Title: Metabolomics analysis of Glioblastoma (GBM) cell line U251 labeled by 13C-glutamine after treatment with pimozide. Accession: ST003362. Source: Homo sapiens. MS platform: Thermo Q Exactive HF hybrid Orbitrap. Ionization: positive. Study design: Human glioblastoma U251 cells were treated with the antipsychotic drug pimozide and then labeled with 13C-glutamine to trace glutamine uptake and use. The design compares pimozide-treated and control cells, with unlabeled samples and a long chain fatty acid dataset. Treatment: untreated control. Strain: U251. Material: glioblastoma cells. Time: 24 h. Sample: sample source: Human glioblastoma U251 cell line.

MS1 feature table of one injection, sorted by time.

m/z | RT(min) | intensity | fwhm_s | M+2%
151.096 | 14.64 | 2.3e5 | 362 | -
74.060 | 14.64 | 3.2e5 | 156 | -
80.948 | 14.65 | 3.1e5 | 3 | -
271.152 | 14.66 | 1.5e5 | 16 | -
230.117 | 14.67 | 1.6e5 | 4 | -
211.132 | 14.67 | 7.7e5 | 9 | -
246.169 | 14.67 | 7.2e5 | 9 | -
251.125 | 14.67 | 2.3e5 | 9 | -
377.232 | 14.68 | 3.0e5 | 3 | -
229.143 | 14.68 | 3.1e5 | 9 | -
147.117 | 14.68 | 1.5e5 | 9 | -
193.122 | 14.68 | 1.5e5 | 9 | -
313.161 | 14.69 | 2.4e5 | 6 | -
271.115 | 14.72 | 5.7e5 | 6 | -
80.948 | 14.73 | 3.0e5 | 5 | -
249.144 | 14.73 | 2.6e5 | 8 | -
166.086 | 14.76 | 2.3e5 | 11 | -
272.149 | 14.78 | 5.3e5 | 6 | -
357.235 | 14.79 | 8.0e5 | 3 | -
224.126 | 14.79 | 6.3e5 | 4 | -
184.133 | 14.79 | 5.7e5 | 3 | -
202.143 | 14.79 | 4.0e5 | 3 | -
221.138 | 14.79 | 3.8e5 | 5 | -
238.164 | 14.79 | 3.0e5 | 5 | -
173.071 | 14.82 | 2.6e5 | 4 | -
245.138 | 14.87 | 1.7e5 | 4 | -
285.130 | 14.87 | 4.6e5 | 5 | -
262.164 | 14.87 | 2.1e5 | 5 | -
80.948 | 14.89 | 2.8e5 | 2 | -
218.138 | 14.90 | 2.8e5 | 7 | -
139.075 | 14.90 | 2.7e5 | 8 | -
199.096 | 14.90 | 1.9e5 | 8 | -
399.245 | 14.91 | 3.6e5 | 3 | -
80.948 | 14.91 | 2.8e5 | 1 | -
575.285 | 14.92 | 4.3e5 | 3 | 10
592.311 | 14.92 | 1.5e5 | 3 | 14
223.094 | 14.95 | 2.8e5 | 7 | -
329.156 | 15.00 | 4.7e5 | 9 | -
286.164 | 15.00 | 2.8e5 | 6 | -
324.201 | 15.00 | 1.8e5 | 4 | -
